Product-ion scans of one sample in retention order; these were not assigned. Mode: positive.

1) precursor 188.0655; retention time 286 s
-----
• 103.005,205
• 103.054,532
• 104.049,315
• 104.057,298
• 110.058,245
• 115.052,789
• 116.051,514
• 117.057,409
• 118.064,911
• 120.079,391
• 121.076,257
• 124.065,275
• 128.049,567
• 128.936,234
• 129.057,648
• 135.092,456
• 142.064,280
• 143.074,327
• 144.042,321
• 145.053,280
• 145.076,742
• 146.060,374
• 154.065,286
• 160.074,222
• 163.086,999
• 164.107,917
• 166.121,327
• 168.082,216
-----

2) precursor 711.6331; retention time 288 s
-----
• 159.077,718
• 187.072,820
• 187.108,586
• 187.144,400
• 215.139,156
• 270.108,295
• 288.119,691
• 355.195,107
• 366.196,130
• 383.193,280
• 401.202,329
• 649.286,102
• 649.614,176
• 683.293,97
• 683.626,101
• 683.959,133
• 693.293,119
• 693.630,118
• 699.298,203
• 699.633,216
• 699.965,252
• 700.300,98
• 705.299,423
• 705.636,416
• 705.968,288
• 706.306,169
• 706.634,103
• 711.639,999
-----

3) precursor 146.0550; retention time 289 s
-----
• 116.048,38
• 117.057,849
• 118.064,999
• 119.067,122
-----

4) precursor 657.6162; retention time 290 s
-----
• 141.065,58
• 159.076,791
• 160.078,61
• 187.072,855
• 187.107,590
• 187.144,317
• 215.139,180
• 242.113,129
• 260.124,72
• 270.108,198
• 288.119,680
• 289.122,81
• 302.135,71
• 355.197,80
• 383.192,241
• 384.195,60
• 401.203,204
• 589.262,67
• 595.266,228
• 595.600,214
• 595.933,119
• 596.267,61
• 651.284,711
• 651.618,716
• 651.951,437
• 652.286,235
• 652.620,118
• 657.621,999
-----

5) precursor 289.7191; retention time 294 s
-----
• 100.111,999
• 101.115,53
• 112.086,135
• 114.090,360
• 128.106,886
• 129.111,50
• 130.065,40
• 133.085,35
• 142.086,243
• 144.080,95
• 146.096,41
• 156.081,42
• 156.102,565
• 169.042,50
• 170.096,143
• 185.165,99
• 188.071,48
• 192.102,69
• 199.180,36
• 211.144,51
• 213.160,79
• 227.176,212
• 228.102,107
• 228.177,40
• 239.188,82
• 243.114,57
• 244.213,401
• 271.130,34
-----

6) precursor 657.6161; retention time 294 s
-----
• 159.077,888
• 174.054,137
• 187.071,999
• 187.108,739
• 187.144,265
• 188.073,206
• 215.138,211
• 243.103,135
• 270.107,287
• 274.093,142
• 288.119,609
• 375.989,125
• 383.191,236
• 401.199,182
• 486.212,152
• 509.568,135
• 589.931,128
• 595.266,329
• 595.605,378
• 596.603,157
• 651.284,592
• 651.612,405
• 651.956,577
• 652.281,238
• 652.608,137
• 653.328,425
• 654.338,326
• 657.624,825
-----

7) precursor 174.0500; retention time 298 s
-----
• 95.048,27
• 101.037,62
• 102.045,21
• 103.054,65
• 104.049,372
• 105.045,50
• 117.057,226
• 118.064,444
• 119.067,33
• 128.049,956
• 129.046,140
• 130.039,33
• 130.062,26
• 132.044,999
• 133.046,55
• 146.059,228
• 147.064,30
-----

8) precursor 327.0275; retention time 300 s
-----
• 106.998,999
• 114.090,174
• 118.032,420
• 118.063,126
• 124.025,203
• 130.064,121
• 132.010,107
• 132.972,148
• 142.086,183
• 146.060,289
• 146.989,125
• 147.058,327
• 150.982,136
• 157.044,130
• 159.092,214
• 164.999,515
• 174.995,735
• 178.035,133
• 179.085,115
• 188.071,472
• 190.979,150
• 195.062,430
• 208.990,198
• 235.021,180
• 237.035,290
• 281.135,102
• 307.115,220
• 309.021,268
-----

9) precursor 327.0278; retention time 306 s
-----
• 95.059,93
• 112.086,155
• 114.091,999
• 129.102,35
• 132.067,26
• 134.978,20
• 142.086,395
• 152.946,29
• 165.000,22
• 174.997,33
• 185.165,65
• 196.133,83
• 213.160,82
• 225.171,28
• 255.171,28
-----

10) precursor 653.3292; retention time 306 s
-----
• 129.099,19
• 130.088,20
• 133.085,44
• 136.071,21
• 144.046,20
• 150.131,18
• 173.070,19
• 185.091,18
• 187.075,19
• 187.141,28
• 194.119,19
• 213.125,18
• 229.158,20
• 229.183,22
• 267.119,20
• 296.077,19
• 296.125,19
• 327.140,19
• 330.153,23
• 393.169,19
• 453.461,18
• 457.239,19
• 472.067,18
• 498.233,20
• 507.204,20
• 577.669,18
• 651.327,23
• 653.335,999
-----

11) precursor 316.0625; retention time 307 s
-----
• 97.967,91
• 101.997,137
• 105.068,96
• 114.090,999
• 119.001,119
• 130.064,290
• 132.081,152
• 134.955,188
• 142.085,397
• 144.043,113
• 144.080,117
• 156.080,132
• 159.093,165
• 164.052,100
• 172.088,95
• 182.119,89
• 185.164,233
• 189.046,141
• 196.039,88
• 196.133,290
• 197.107,83
• 202.191,135
• 210.126,97
• 213.158,269
• 224.056,103
• 237.042,98
• 270.063,121
• 298.058,187
-----

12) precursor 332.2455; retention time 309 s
-----
• 95.059,70
• 112.086,394
• 113.089,22
• 114.090,854
• 115.094,38
• 142.086,999
• 143.089,91
• 150.129,49
• 185.165,170
• 196.133,144
• 197.136,23
• 213.160,321
• 214.163,34
• 220.168,166
• 225.171,269
• 226.174,50
• 227.175,100
• 255.170,70
• 276.710,73
• 277.212,32
• 326.244,479
• 327.247,91
• 332.249,51
-----

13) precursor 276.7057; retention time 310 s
-----
• 115.053,21
• 118.064,28
• 142.040,27
• 186.090,55
• 190.076,27
• 191.086,47
• 192.094,345
• 197.128,50
• 202.078,53
• 203.085,109
• 204.094,60
• 205.101,218
• 220.088,999
• 221.095,26
• 231.083,31
• 235.112,152
• 263.106,26
• 263.175,39
• 274.106,41
-----

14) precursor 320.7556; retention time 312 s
-----
• 102.066,651
• 104.051,33
• 111.071,67
• 114.091,64
• 116.016,71
• 124.081,265
• 129.101,49
• 131.070,33
• 133.085,999
• 134.088,49
• 141.957,37
• 142.086,60
• 146.093,87
• 150.130,47
• 155.098,97
• 160.076,72
• 172.087,70
• 176.052,75
• 177.112,200
• 185.164,61
• 188.071,283
• 189.074,44
• 196.134,36
• 202.191,78
• 213.159,55
• 220.167,140
• 222.059,42
• 279.079,156
-----

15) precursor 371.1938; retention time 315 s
-----
• 99.043,849
• 110.070,367
• 111.043,421
• 120.081,239
• 122.064,412
• 129.054,555
• 133.085,999
• 144.076,402
• 150.056,234
• 155.069,288
• 156.076,339
• 164.072,241
• 166.092,304
• 177.112,323
• 186.090,236
• 208.098,416
• 213.124,295
• 228.126,290
• 230.114,316
• 252.128,438
• 261.130,283
• 287.147,302
• 303.141,339
• 305.157,508
• 331.173,367
• 347.167,386
• 349.184,594
• 371.190,248
-----

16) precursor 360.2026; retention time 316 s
-----
• 95.047,79
• 99.043,299
• 100.050,173
• 102.066,124
• 111.043,237
• 113.060,139
• 122.064,336
• 124.080,76
• 129.054,195
• 131.070,175
• 133.085,999
• 134.089,91
• 144.076,488
• 155.071,132
• 166.091,353
• 175.096,142
• 177.113,414
• 188.105,87
• 196.085,72
• 199.098,92
• 205.099,129
• 218.100,98
• 219.120,108
• 220.088,259
• 221.138,78
• 235.112,100
• 261.131,100
• 337.172,80
-----

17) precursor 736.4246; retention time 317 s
-----
• 98.061,55
• 99.044,192
• 104.070,66
• 107.071,62
• 111.044,71
• 125.058,110
• 130.057,71
• 131.068,70
• 133.085,999
• 155.070,290
• 175.097,71
• 177.113,296
• 189.085,63
• 221.138,226
• 243.128,117
• 265.165,81
• 283.176,78
• 305.162,101
• 309.189,93
• 326.206,83
• 481.266,61
• 544.300,61
• 702.879,56
• 719.405,246
• 719.461,65
• 720.415,87
• 721.412,73
• 736.429,281
-----

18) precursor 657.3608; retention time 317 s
-----
• 110.070,75
• 129.101,126
• 130.064,70
• 143.117,81
• 145.052,65
• 175.053,75
• 175.086,77
• 213.122,68
• 222.119,63
• 235.109,65
• 237.120,67
• 270.108,81
• 305.104,65
• 306.116,74
• 331.082,999
• 332.085,442
• 333.088,81
• 367.256,67
• 371.258,86
• 403.132,67
• 524.861,67
• 564.010,98
• 610.056,88
• 628.443,86
• 639.262,77
• 653.336,144
• 655.189,74
• 657.366,582
-----

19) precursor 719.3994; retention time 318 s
-----
• 111.042,53
• 120.080,32
• 129.103,41
• 133.085,107
• 143.121,27
• 155.069,23
• 239.146,20
• 243.121,25
• 283.182,21
• 286.073,25
• 312.155,20
• 367.754,21
• 415.673,20
• 441.297,47
• 442.302,21
• 517.266,20
• 532.717,25
• 618.324,26
• 717.364,999
-----

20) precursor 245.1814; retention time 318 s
-----
• 95.083,126
• 98.060,148
• 103.052,350
• 110.070,137
• 115.053,959
• 118.064,278
• 120.081,225
• 121.078,128
• 129.069,164
• 130.065,391
• 131.071,117
• 137.071,132
• 142.065,202
• 145.076,126
• 152.049,292
• 154.065,402
• 155.058,184
• 163.034,144
• 168.918,207
• 170.060,404
• 172.087,698
• 180.054,150
• 186.091,386
• 187.095,126
• 198.058,999
• 201.085,121
• 243.086,218
• 243.111,139
-----

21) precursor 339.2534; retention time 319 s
-----
• 95.059,46
• 100.111,313
• 102.066,53
• 112.086,328
• 114.090,902
• 115.094,55
• 124.081,38
• 128.106,190
• 133.085,101
• 141.113,45
• 142.086,999
• 143.089,82
• 156.101,184
• 185.165,198
• 196.134,67
• 199.181,48
• 210.149,74
• 213.160,327
• 214.163,37
• 225.171,213
• 227.176,262
• 232.060,39
• 244.213,153
• 255.170,80
• 283.718,60
• 326.244,278
• 327.247,47
• 339.258,58
-----

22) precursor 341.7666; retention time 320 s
-----
• 95.060,60
• 100.111,371
• 102.066,34
• 112.086,300
• 114.090,958
• 115.094,62
• 128.106,194
• 133.086,53
• 141.113,42
• 142.086,999
• 143.089,83
• 156.102,190
• 185.165,213
• 196.133,66
• 199.180,43
• 210.149,68
• 213.160,294
• 214.163,37
• 225.171,188
• 227.177,263
• 244.213,145
• 255.171,74
• 283.717,37
• 326.244,227
• 327.247,40
• 339.257,39
• 340.260,255
• 341.771,54
-----

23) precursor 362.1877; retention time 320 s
-----
• 99.042,22
• 105.069,19
• 116.069,26
• 120.080,21
• 130.063,20
• 130.085,26
• 133.085,108
• 144.077,46
• 166.090,33
• 177.110,21
• 182.060,24
• 188.104,37
• 202.087,25
• 205.100,49
• 212.118,139
• 213.120,37
• 215.076,21
• 220.087,88
• 221.092,61
• 230.116,23
• 232.102,22
• 235.111,20
• 272.054,28
• 281.119,37
• 359.182,104
• 359.684,35
• 360.182,30
• 362.191,999
-----

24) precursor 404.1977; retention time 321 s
-----
• 99.043,12
• 111.043,9
• 129.054,6
• 133.085,28
• 142.085,9
• 144.044,6
• 208.100,9
• 217.103,6
• 230.114,6
• 252.126,11
• 258.060,15
• 261.131,6
• 274.140,9
• 303.145,6
• 305.161,5
• 347.168,6
• 349.182,6
• 379.182,6
• 386.153,15
• 391.194,5
• 393.209,15
• 401.195,52
• 401.698,20
• 402.200,9
• 404.202,999
-----

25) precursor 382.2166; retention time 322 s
-----
• 99.043,192
• 100.051,108
• 102.066,79
• 111.044,159
• 113.058,61
• 114.091,46
• 120.081,246
• 122.064,210
• 129.054,66
• 131.070,91
• 132.065,365
• 133.085,999
• 134.090,49
• 142.086,57
• 144.077,417
• 155.069,125
• 166.090,305
• 173.082,47
• 175.096,83
• 177.112,214
• 188.102,134
• 197.109,106
• 217.107,60
• 219.123,75
• 221.138,77
• 222.095,110
• 303.099,73
• 341.770,47
-----

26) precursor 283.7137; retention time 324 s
-----
• 105.033,81
• 110.071,51
• 115.053,67
• 127.053,27
• 142.040,46
• 155.060,33
• 156.077,26
• 165.070,37
• 189.070,43
• 190.077,79
• 191.086,619
• 192.093,949
• 193.097,131
• 202.077,244
• 203.086,356
• 204.091,111
• 205.101,130
• 206.104,32
• 219.056,24
• 219.081,113
• 220.088,999
• 221.092,149
• 235.112,77
-----

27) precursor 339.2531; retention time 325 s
-----
• 95.059,73
• 100.111,362
• 112.086,394
• 114.090,851
• 115.093,65
• 118.064,45
• 128.106,181
• 142.086,999
• 143.089,73
• 150.128,44
• 156.102,243
• 164.071,123
• 185.165,225
• 196.133,68
• 210.148,101
• 213.160,309
• 220.167,98
• 225.171,121
• 227.176,228
• 239.186,119
• 241.192,38
• 244.213,65
• 255.170,66
• 269.185,42
• 283.718,64
• 326.244,360
• 327.247,60
• 339.258,75
-----

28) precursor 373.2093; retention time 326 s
-----
• 102.066,145
• 107.047,33
• 110.069,40
• 120.081,106
• 122.062,84
• 124.080,129
• 129.053,41
• 130.086,31
• 131.070,31
• 133.085,999
• 134.089,37
• 144.045,41
• 144.076,603
• 146.093,57
• 147.113,115
• 155.099,117
• 166.090,333
• 173.072,30
• 177.112,348
• 188.103,198
• 199.125,36
• 210.114,90
• 221.139,168
• 228.103,31
• 228.125,33
• 235.108,45
• 265.164,43
• 373.208,61
-----

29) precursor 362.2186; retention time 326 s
-----
• 102.066,590
• 111.072,57
• 124.080,535
• 128.072,57
• 133.085,999
• 134.090,56
• 146.093,191
• 155.098,239
• 160.021,49
• 168.107,43
• 177.111,240
• 199.124,52
• 205.103,44
• 220.088,178
• 221.089,64
• 221.140,39
• 232.091,49
• 235.114,46
• 239.026,235
• 239.149,44
• 240.029,40
• 241.043,95
• 267.021,69
• 289.096,47
• 314.061,49
• 342.053,172
• 343.054,69
• 360.199,48
-----

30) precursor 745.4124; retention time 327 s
-----
• 130.050,12
• 131.067,9
• 132.064,9
• 133.086,32
• 147.122,9
• 152.071,9
• 170.059,11
• 177.112,11
• 202.087,8
• 238.085,9
• 265.169,10
• 266.179,9
• 275.063,9
• 289.099,10
• 344.113,9
• 531.275,12
• 552.209,9
• 556.673,9
• 651.604,9
• 654.329,10
• 723.440,10
• 724.440,12
• 727.460,9
• 741.386,45
• 741.462,14
• 742.386,30
• 743.396,9
• 745.416,999
-----

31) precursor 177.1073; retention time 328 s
-----
• 98.004,304
• 99.004,199
• 101.003,999
• 103.054,655
• 104.050,232
• 105.069,199
• 106.066,450
• 115.054,476
• 117.056,199
• 118.038,265
• 118.064,251
• 118.926,192
• 118.972,225
• 120.990,192
• 122.081,192
• 124.075,212
• 128.062,754
• 130.065,351
• 132.046,311
• 134.959,192
• 135.990,199
• 140.048,205
• 141.988,199
• 143.095,199
• 153.067,390
• 160.020,344
• 165.069,423
• 166.078,265
-----

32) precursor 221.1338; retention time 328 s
-----
• 95.047,85
• 95.060,117
• 103.053,525
• 105.068,93
• 109.099,66
• 110.070,177
• 118.065,173
• 120.080,204
• 121.011,141
• 121.027,153
• 121.077,90
• 129.102,75
• 130.065,93
• 131.068,78
• 132.041,68
• 132.959,75
• 134.955,238
• 143.072,119
• 146.095,75
• 156.078,82
• 165.070,202
• 166.077,85
• 178.081,107
• 189.071,141
• 190.077,187
• 191.085,999
• 192.091,274
• 207.091,83
-----

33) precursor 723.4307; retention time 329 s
-----
• 103.021,270
• 104.051,243
• 127.037,277
• 129.102,999
• 133.086,614
• 141.103,230
• 144.044,439
• 157.076,250
• 193.134,223
• 194.115,223
• 196.036,263
• 220.091,270
• 226.119,257
• 231.031,230
• 232.055,236
• 250.092,425
• 258.147,297
• 314.071,270
• 356.153,230
• 382.048,243
• 383.151,230
• 385.189,230
• 404.131,317
• 416.205,230
• 440.235,290
• 441.295,661
• 494.693,250
• 663.206,236
-----

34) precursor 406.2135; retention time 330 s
-----
• 122.064,8
• 133.086,54
• 144.077,44
• 166.090,40
• 177.112,23
• 188.103,21
• 210.117,14
• 221.139,6
• 232.129,7
• 395.226,12
• 403.210,54
• 403.712,25
• 404.204,22
• 404.705,11
• 406.217,999
-----

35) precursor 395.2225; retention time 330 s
-----
• 102.066,142
• 111.072,30
• 120.080,79
• 122.064,60
• 124.080,120
• 131.068,44
• 133.085,999
• 134.089,66
• 144.044,317
• 144.076,623
• 145.048,29
• 146.093,79
• 155.098,92
• 166.090,517
• 175.096,35
• 177.112,448
• 178.117,29
• 188.103,253
• 199.124,46
• 210.116,98
• 221.139,146
• 232.127,28
• 235.108,42
• 262.156,94
• 265.164,53
• 378.134,45
• 393.211,28
• 395.220,34
-----

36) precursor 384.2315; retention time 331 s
-----
• 102.066,438
• 111.072,53
• 112.086,45
• 114.091,42
• 120.080,80
• 124.080,338
• 131.069,41
• 132.065,116
• 133.085,999
• 136.973,33
• 142.087,46
• 146.093,133
• 147.113,38
• 155.099,224
• 156.101,25
• 177.112,291
• 185.166,31
• 199.125,64
• 213.160,62
• 221.138,39
• 225.170,28
• 269.703,40
• 277.132,41
• 303.099,28
• 308.973,24
• 326.244,57
• 338.185,28
• 346.266,28
-----

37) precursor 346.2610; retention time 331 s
-----
• 95.059,91
• 100.111,999
• 101.114,57
• 112.086,515
• 114.091,760
• 128.106,689
• 129.110,75
• 142.086,793
• 143.089,58
• 156.101,654
• 157.138,50
• 185.165,206
• 199.182,96
• 210.149,138
• 213.160,261
• 224.165,89
• 225.171,242
• 227.175,264
• 234.183,148
• 239.186,62
• 241.191,90
• 244.213,144
• 269.187,85
• 290.726,95
• 326.244,136
• 340.259,348
• 341.263,75
• 346.266,53
-----

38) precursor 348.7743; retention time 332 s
-----
• 95.059,84
• 100.111,999
• 101.114,62
• 112.086,468
• 114.090,836
• 115.093,51
• 128.106,754
• 142.086,871
• 143.089,53
• 156.102,677
• 157.104,62
• 185.165,188
• 199.180,124
• 210.149,124
• 213.160,218
• 224.164,49
• 225.171,197
• 227.176,261
• 234.183,101
• 239.186,69
• 241.191,106
• 244.213,157
• 269.186,83
• 290.725,88
• 326.244,163
• 340.260,291
• 341.264,50
• 348.778,67
-----

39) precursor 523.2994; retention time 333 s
-----
• 95.048,45
• 99.043,38
• 111.044,126
• 113.060,59
• 131.070,56
• 133.085,999
• 134.091,86
• 151.094,58
• 155.069,128
• 175.098,56
• 177.111,358
• 195.122,94
• 199.093,63
• 221.139,46
• 239.148,93
• 243.121,130
• 272.156,53
• 283.174,91
• 287.149,72
• 316.181,40
• 327.201,71
• 331.174,56
• 371.227,87
• 375.201,42
• 456.212,87
• 457.210,43
• 459.277,39
• 523.302,178
-----

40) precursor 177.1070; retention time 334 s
-----
• 95.047,140
• 95.971,56
• 97.053,97
• 98.099,60
• 101.002,194
• 102.046,61
• 102.914,54
• 103.053,733
• 104.052,65
• 105.045,119
• 112.085,54
• 117.056,229
• 117.068,339
• 118.062,63
• 121.011,74
• 127.055,100
• 128.058,171
• 129.063,56
• 130.065,999
• 130.114,65
• 131.048,238
• 132.043,249
• 133.046,95
• 134.058,58
• 146.059,112
• 151.087,61
• 158.061,175
• 160.022,63
-----

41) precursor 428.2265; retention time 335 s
-----
• 122.065,5
• 131.069,6
• 133.085,56
• 144.076,45
• 166.090,36
• 177.112,21
• 188.103,31
• 210.116,17
• 232.130,13
• 411.796,7
• 417.238,14
• 425.223,35
• 425.724,20
• 426.216,38
• 426.719,14
• 428.230,999
-----

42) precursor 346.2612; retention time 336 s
-----
• 95.059,88
• 100.111,999
• 101.114,71
• 112.086,339
• 114.091,652
• 128.107,380
• 141.112,54
• 142.086,728
• 143.088,51
• 156.102,402
• 185.165,158
• 199.180,91
• 210.148,128
• 213.159,177
• 224.164,42
• 225.171,109
• 227.176,291
• 234.184,40
• 239.186,115
• 241.192,55
• 244.213,108
• 255.170,51
• 269.187,52
• 290.725,47
• 326.245,106
• 340.259,276
• 341.263,63
• 346.264,48
-----

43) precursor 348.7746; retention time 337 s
-----
• 95.060,58
• 100.111,999
• 101.114,47
• 112.086,385
• 114.091,686
• 120.080,43
• 128.106,499
• 142.086,706
• 143.088,69
• 156.102,417
• 157.105,48
• 185.165,167
• 199.180,72
• 210.149,135
• 213.160,182
• 225.172,60
• 227.176,280
• 239.187,171
• 241.192,56
• 244.213,85
• 258.229,42
• 269.187,45
• 290.725,55
• 326.243,104
• 340.260,303
• 341.262,59
• 346.265,54
• 348.780,64
-----

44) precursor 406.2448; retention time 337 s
-----
• 102.066,386
• 120.080,35
• 124.038,25
• 124.080,290
• 129.101,31
• 131.069,72
• 132.010,22
• 133.085,999
• 134.089,50
• 134.977,24
• 143.117,27
• 146.095,119
• 155.070,33
• 155.099,250
• 168.107,41
• 177.112,403
• 178.117,34
• 195.122,29
• 199.125,59
• 221.138,95
• 243.153,36
• 244.116,32
• 244.133,24
• 265.165,22
• 271.029,35
• 365.220,26
• 392.281,41
• 404.158,32
-----

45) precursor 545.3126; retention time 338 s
-----
• 111.044,96
• 113.058,61
• 131.069,87
• 133.085,999
• 134.026,47
• 134.089,89
• 155.070,122
• 175.097,103
• 177.113,290
• 195.122,145
• 199.097,67
• 221.138,41
• 239.148,174
• 243.123,77
• 283.175,102
• 287.149,100
• 294.168,40
• 309.181,46
• 316.180,40
• 327.200,77
• 331.173,83
• 371.227,62
• 419.226,41
• 470.241,44
• 478.228,62
• 478.726,45
• 479.228,41
• 545.313,171
-----

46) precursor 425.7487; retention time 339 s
-----
• 102.066,467
• 111.043,28
• 111.072,66
• 124.080,391
• 131.070,31
• 133.085,999
• 134.088,48
• 144.076,24
• 146.092,122
• 155.098,253
• 166.090,25
• 168.107,38
• 175.096,42
• 177.112,320
• 178.116,26
• 199.125,116
• 221.139,82
• 243.152,25
• 265.166,25
-----

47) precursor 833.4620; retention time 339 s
-----
• 108.086,76
• 129.103,73
• 130.048,76
• 132.063,76
• 133.087,67
• 177.110,127
• 187.107,67
• 192.094,86
• 210.071,76
• 276.080,76
• 288.071,71
• 347.064,76
• 403.020,71
• 447.220,117
• 453.835,117
• 460.945,82
• 484.500,67
• 495.845,71
• 514.323,95
• 564.285,69
• 586.342,71
• 589.313,69
• 754.907,82
• 761.404,71
• 829.437,179
• 829.492,73
• 830.431,158
• 833.465,999
-----

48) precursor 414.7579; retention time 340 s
-----
• 120.080,660
• 121.083,267
• 124.081,243
• 127.147,438
• 129.102,626
• 130.086,274
• 133.085,701
• 137.069,363
• 140.070,493
• 144.045,209
• 144.076,540
• 147.111,335
• 149.024,999
• 152.105,198
• 166.089,513
• 177.112,356
• 221.093,240
• 235.108,318
• 267.118,280
• 378.259,215
• 386.150,215
• 390.948,339
• 396.957,476
• 397.288,294
• 412.225,257
• 413.149,397
• 413.219,404
• 413.255,253
-----

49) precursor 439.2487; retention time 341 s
-----
• 102.066,123
• 122.062,38
• 124.079,118
• 131.071,43
• 133.085,999
• 134.088,41
• 144.043,81
• 144.076,738
• 146.092,48
• 155.099,100
• 166.090,631
• 175.094,31
• 177.112,455
• 178.115,39
• 188.103,396
• 199.126,63
• 210.117,130
• 221.138,175
• 232.129,118
• 243.152,52
• 254.142,31
• 265.164,69
• 273.033,39
• 275.050,34
• 309.191,31
• 413.923,31
• 437.249,29
• 439.250,35
-----

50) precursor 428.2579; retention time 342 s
-----
• 102.066,399
• 111.072,71
• 117.089,38
• 120.079,27
• 124.080,374
• 129.102,51
• 131.070,32
• 133.085,999
• 134.088,57
• 146.093,164
• 155.099,320
• 156.101,28
• 159.113,217
• 160.115,25
• 168.108,64
• 177.112,474
• 178.116,30
• 187.107,237
• 188.112,39
• 199.125,103
• 221.138,108
• 243.151,35
• 245.186,407
• 246.191,85
• 300.192,94
• 412.297,41
• 413.284,34
• 426.212,41
-----

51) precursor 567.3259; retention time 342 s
-----
• 95.048,34
• 111.043,81
• 125.057,45
• 131.071,37
• 133.085,999
• 134.087,60
• 155.070,94
• 157.084,54
• 175.096,71
• 177.112,421
• 195.123,61
• 199.097,96
• 221.138,76
• 239.149,115
• 243.121,66
• 283.175,76
• 286.153,36
• 287.149,73
• 326.173,48
• 327.201,48
• 331.175,81
• 371.227,53
• 375.201,40
• 415.252,51
• 492.258,42
• 500.233,37
• 564.293,42
• 567.328,184
-----

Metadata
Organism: Photorhabdus or Xenorhabdus
Instrument: impact
Preparation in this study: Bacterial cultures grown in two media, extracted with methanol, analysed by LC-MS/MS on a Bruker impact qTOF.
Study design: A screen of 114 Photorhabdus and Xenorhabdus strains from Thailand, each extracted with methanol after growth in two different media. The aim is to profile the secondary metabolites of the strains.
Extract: methanol
Method: Bruker impact qTOF LC-MS/MS
Material: bacterial culture extract
Project: PhotoXeno Thai screen
